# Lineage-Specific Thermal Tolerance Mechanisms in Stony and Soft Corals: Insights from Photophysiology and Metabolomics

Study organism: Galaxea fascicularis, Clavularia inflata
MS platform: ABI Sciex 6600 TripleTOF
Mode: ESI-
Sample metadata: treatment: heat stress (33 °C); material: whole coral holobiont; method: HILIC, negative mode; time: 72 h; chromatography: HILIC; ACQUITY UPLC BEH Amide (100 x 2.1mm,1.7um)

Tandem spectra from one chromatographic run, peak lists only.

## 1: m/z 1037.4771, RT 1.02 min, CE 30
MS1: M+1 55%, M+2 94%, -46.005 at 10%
mz <- c(78.9191, 80.9179, 1034.1830)
intensity <- c(1000, 219, 84)

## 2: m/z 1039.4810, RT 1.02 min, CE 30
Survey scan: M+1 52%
mz <- c(78.9192, 80.9168, 1037.4923, 1039.4891)
intensity <- c(14, 90, 15, 1000)

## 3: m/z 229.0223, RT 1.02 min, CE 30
mz <- c(78.9214, 80.9180, 96.9598, 98.9556, 138.9692)
intensity <- c(34, 47, 1000, 54, 71)

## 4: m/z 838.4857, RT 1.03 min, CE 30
mz <- c(80.9169, 281.2442, 742.5394, 742.6085, 744.5101, 744.5521, 764.5334, 764.5865, 778.5449, 838.4908)
intensity <- c(69, 40, 918, 65, 43, 1000, 117, 59, 104, 354)

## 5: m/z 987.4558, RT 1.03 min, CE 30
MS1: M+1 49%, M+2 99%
mz <- c(78.9210, 80.9173, 838.4791, 857.6521, 927.5143, 987.4698)
intensity <- c(83, 49, 24, 167, 62, 1000)

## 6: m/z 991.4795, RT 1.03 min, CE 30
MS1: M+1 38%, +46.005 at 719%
mz <- c(78.9188, 80.9173, 275.2004, 379.1253, 397.1381, 655.3328, 673.3237, 673.3495, 681.3447, 931.5489)
intensity <- c(107, 106, 174, 157, 144, 489, 142, 193, 68, 1000)

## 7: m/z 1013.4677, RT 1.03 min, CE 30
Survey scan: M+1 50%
mz <- c(78.9189, 80.9166, 1010.2384, 1013.4739)
intensity <- c(20, 109, 7, 1000)

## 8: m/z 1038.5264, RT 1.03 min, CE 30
mz <- c(78.9187, 80.9159, 1013.4718, 1013.5155, 1035.1584)
intensity <- c(1000, 171, 134, 85, 114)

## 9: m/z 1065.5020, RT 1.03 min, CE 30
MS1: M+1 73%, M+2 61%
mz <- c(78.9190, 80.9172, 280.7200, 969.3718, 1038.5011, 1065.5002)
intensity <- c(14, 61, 10, 23, 52, 1000)

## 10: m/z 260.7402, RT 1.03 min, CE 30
mz <- c(78.9201, 80.9178)
intensity <- c(83, 1000)

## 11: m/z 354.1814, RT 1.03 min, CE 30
mz <- c(78.9185, 80.9191, 227.0226, 229.0007)
intensity <- c(1000, 759, 424, 852)

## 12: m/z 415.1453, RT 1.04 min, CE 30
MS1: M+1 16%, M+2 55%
mz <- c(78.9189, 80.9163)
intensity <- c(1000, 234)

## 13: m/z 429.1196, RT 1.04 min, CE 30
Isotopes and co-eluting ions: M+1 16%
mz <- c(78.9189, 80.9166, 346.8876, 346.9028)
intensity <- c(1000, 772, 73, 44)

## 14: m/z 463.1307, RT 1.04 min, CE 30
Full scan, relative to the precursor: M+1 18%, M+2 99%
mz <- c(78.9190, 80.9181, 392.1480)
intensity <- c(1000, 63, 31)

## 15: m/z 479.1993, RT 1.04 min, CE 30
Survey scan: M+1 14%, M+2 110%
mz <- c(78.9192, 80.9176, 347.2535)
intensity <- c(1000, 33, 48)

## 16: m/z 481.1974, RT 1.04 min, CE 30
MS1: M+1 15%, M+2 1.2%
mz <- c(78.9184, 80.9169, 245.0441, 253.2172, 347.2574, 421.1248)
intensity <- c(44, 1000, 84, 52, 32, 37)

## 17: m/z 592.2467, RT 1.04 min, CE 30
mz <- c(78.9194, 80.9177)
intensity <- c(812, 1000)

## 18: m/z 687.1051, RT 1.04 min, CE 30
mz <- c(78.9184, 80.9184, 555.2878, 561.2354, 561.2620, 605.4467, 687.0960)
intensity <- c(974, 120, 131, 334, 53, 55, 1000)

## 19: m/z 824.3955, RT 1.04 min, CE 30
mz <- c(301.2240, 728.5579, 728.5814, 730.5524, 730.5779, 750.5488, 824.4056)
intensity <- c(37, 160, 57, 87, 398, 1000, 180)

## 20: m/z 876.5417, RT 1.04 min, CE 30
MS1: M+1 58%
mz <- c(78.9192, 80.9161, 303.2313, 780.5092, 780.5615, 780.5978, 782.6031, 794.5789, 876.5474)
intensity <- c(101, 53, 32, 34, 159, 1000, 135, 41, 973)

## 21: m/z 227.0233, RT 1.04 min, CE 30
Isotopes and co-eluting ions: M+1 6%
mz <- c(96.9607, 227.0254)
intensity <- c(1000, 846)

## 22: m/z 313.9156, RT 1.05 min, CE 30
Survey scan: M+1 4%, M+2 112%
mz <- c(78.9189, 80.9186, 175.0023)
intensity <- c(1000, 106, 98)

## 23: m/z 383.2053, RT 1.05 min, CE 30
mz <- c(97.0298, 137.0612, 347.2566, 365.2713)
intensity <- c(35, 41, 1000, 137)

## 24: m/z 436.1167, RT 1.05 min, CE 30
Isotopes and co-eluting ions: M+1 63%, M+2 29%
mz <- c(78.9200, 80.9168, 162.8414, 348.2515)
intensity <- c(44, 1000, 294, 176)

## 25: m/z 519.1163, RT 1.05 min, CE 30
mz <- c(78.9193, 80.9181, 272.9532, 419.1026, 437.0986, 437.1122, 439.0956, 439.1208)
intensity <- c(1000, 121, 202, 150, 256, 153, 154, 231)

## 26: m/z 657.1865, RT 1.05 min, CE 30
mz <- c(80.9270, 140.0093, 555.2823, 657.1833)
intensity <- c(36, 72, 1000, 324)

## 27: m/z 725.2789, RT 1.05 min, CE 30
mz <- c(78.9193, 80.9181, 303.2269, 304.2344, 305.2328, 557.2740, 557.3112, 601.3414, 629.4393, 657.5006)
intensity <- c(244, 60, 246, 624, 175, 138, 1000, 327, 125, 213)

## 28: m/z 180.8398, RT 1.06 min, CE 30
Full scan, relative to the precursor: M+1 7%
mz <- c(78.9205, 80.9180, 99.9266)
intensity <- c(1000, 169, 708)

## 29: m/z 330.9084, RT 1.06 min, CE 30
mz <- c(78.9199, 96.9613, 227.0236, 228.9952, 229.0185)
intensity <- c(37, 41, 1000, 54, 54)

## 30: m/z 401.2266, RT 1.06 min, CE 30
mz <- c(78.9203, 80.9172, 290.1081)
intensity <- c(58, 1000, 32)
